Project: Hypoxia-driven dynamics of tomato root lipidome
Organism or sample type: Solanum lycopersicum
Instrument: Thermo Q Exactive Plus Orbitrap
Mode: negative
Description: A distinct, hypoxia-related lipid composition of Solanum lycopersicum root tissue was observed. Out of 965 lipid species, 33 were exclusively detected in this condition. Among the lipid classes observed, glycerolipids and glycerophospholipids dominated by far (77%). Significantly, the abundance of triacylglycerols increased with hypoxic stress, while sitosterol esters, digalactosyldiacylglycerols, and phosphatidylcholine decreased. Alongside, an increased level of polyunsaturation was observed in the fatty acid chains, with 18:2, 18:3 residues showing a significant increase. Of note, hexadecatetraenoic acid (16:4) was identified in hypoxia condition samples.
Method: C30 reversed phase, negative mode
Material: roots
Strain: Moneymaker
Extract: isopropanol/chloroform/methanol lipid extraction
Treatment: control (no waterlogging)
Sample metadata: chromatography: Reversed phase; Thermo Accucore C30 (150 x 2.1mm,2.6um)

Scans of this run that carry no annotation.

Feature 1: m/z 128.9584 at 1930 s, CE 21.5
{85.028, 1000}
{101.023, 455}
{113.064, 227}
{74.926, 197}
{78.079, 182}
{53.911, 177}

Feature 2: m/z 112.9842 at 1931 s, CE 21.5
{68.994, 1000}
{112.984, 94}
{59.049, 23}

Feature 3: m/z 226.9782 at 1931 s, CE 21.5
{112.984, 1000}
{68.994, 76}

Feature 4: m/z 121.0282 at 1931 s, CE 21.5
{121.028, 1000}
{70.042, 167}
{70.038, 53}
{94.028, 47}
{115.086, 25}
{80.875, 22}

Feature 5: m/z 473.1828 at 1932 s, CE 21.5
{112.984, 1000}
{68.994, 71}
{58.939, 45}

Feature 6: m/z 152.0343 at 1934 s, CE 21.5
{152.034, 1000}
{122.036, 56}
{108.044, 48}
{109.109, 20}
{56.954, 20}

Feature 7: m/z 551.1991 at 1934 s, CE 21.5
{112.984, 1000}
{68.994, 103}

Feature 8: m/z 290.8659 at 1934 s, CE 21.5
{258.876, 1000}
{164.888, 125}
{290.865, 23}

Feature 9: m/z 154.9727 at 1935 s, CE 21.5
{112.984, 1000}
{60.986, 289}
{68.994, 176}
{58.990, 117}
{111.044, 26}
{101.037, 24}

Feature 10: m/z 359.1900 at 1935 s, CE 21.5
{233.166, 1000}
{295.182, 595}
{112.984, 448}
{268.789, 280}
{359.187, 271}
{80.962, 210}

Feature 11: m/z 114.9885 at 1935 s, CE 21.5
{68.994, 1000}
{99.924, 470}
{71.012, 113}
{97.930, 109}
{114.989, 97}

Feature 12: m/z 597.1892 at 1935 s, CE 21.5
{158.974, 1000}
{115.919, 417}
{100.932, 203}
{112.984, 112}
{309.902, 92}
{91.020, 74}
{133.067, 62}
{495.651, 56}
{415.275, 55}
{297.847, 53}
{69.066, 49}
{190.913, 45}

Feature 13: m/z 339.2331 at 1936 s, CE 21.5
{339.233, 1000}
{163.112, 38}

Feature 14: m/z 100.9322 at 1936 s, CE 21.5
{100.932, 1000}
{57.033, 22}
{50.006, 18}
{69.102, 17}

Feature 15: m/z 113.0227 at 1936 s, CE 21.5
{68.994, 1000}
{59.049, 23}

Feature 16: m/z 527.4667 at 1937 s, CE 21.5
{527.467, 1000}
{241.914, 139}
{212.911, 113}
{70.012, 104}
{435.420, 47}
{112.984, 44}
{199.851, 41}
{215.934, 39}
{115.919, 35}
{281.855, 27}
{325.844, 26}
{70.008, 23}
{91.021, 18}
{116.927, 18}
{93.016, 18}
{507.096, 16}
{435.476, 15}
{352.669, 15}
{384.676, 15}
{127.110, 14}
{83.051, 13}
{261.310, 13}

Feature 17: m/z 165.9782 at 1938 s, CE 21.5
{165.978, 1000}
{134.006, 14}
{122.032, 12}
{109.851, 10}
{57.974, 9}
{127.986, 9}

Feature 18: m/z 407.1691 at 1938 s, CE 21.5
{112.984, 1000}
{68.994, 64}
{394.925, 29}
{267.255, 28}
{369.023, 27}

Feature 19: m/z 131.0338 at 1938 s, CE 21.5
{87.044, 1000}
{85.064, 458}
{131.034, 457}
{113.925, 432}
{99.924, 319}
{51.914, 130}
{73.028, 127}

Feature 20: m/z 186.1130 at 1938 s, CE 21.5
{186.113, 1000}
{125.096, 482}
{158.892, 261}
{142.897, 152}
{112.985, 48}
{122.101, 28}
{86.912, 24}
{136.933, 24}
{59.012, 24}
{61.036, 22}
{61.987, 21}

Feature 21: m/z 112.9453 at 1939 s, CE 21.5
{68.994, 1000}
{59.049, 21}

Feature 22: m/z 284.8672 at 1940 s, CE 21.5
{252.877, 1000}
{158.889, 97}
{112.984, 67}
{252.904, 40}
{284.867, 25}

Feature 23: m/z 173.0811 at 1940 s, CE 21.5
{173.081, 1000}
{111.080, 468}
{112.984, 148}
{59.012, 111}
{78.953, 97}
{129.090, 66}
{156.893, 60}
{127.112, 58}
{129.878, 49}
{129.055, 49}
{111.044, 43}
{57.033, 40}
{99.924, 38}
{51.902, 27}
{54.946, 27}

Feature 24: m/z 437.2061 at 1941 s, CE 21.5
{112.984, 1000}
{68.994, 108}

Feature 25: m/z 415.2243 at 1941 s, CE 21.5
{212.911, 1000}
{112.984, 967}
{213.912, 826}
{200.850, 560}
{241.912, 558}
{131.878, 470}

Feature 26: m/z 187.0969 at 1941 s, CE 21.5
{187.097, 1000}
{125.096, 480}
{159.893, 264}
{158.892, 248}
{142.897, 151}
{143.898, 135}
{99.925, 94}
{115.919, 52}
{59.012, 51}
{169.086, 38}
{126.099, 31}
{116.927, 29}
{129.936, 26}
{112.985, 24}
{84.938, 23}
{67.901, 19}
{86.999, 18}
{54.034, 17}
{83.973, 16}

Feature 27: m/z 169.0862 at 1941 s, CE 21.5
{125.096, 1000}
{169.086, 674}
{70.058, 419}
{125.059, 168}
{97.064, 117}
{70.054, 110}
{71.049, 89}
{123.071, 67}
{134.865, 61}

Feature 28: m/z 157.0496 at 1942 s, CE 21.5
{113.925, 1000}
{89.023, 512}
{113.060, 445}
{98.938, 375}
{157.050, 243}
{99.924, 75}
{114.950, 48}
{60.082, 44}

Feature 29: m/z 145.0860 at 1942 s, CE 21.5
{115.919, 1000}
{100.932, 332}
{145.086, 184}
{101.059, 182}
{83.049, 181}
{99.080, 98}
{116.919, 87}
{116.927, 45}
{99.924, 34}
{101.932, 28}
{127.038, 25}

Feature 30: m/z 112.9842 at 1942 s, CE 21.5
{68.994, 1000}
{112.984, 95}
{59.049, 20}
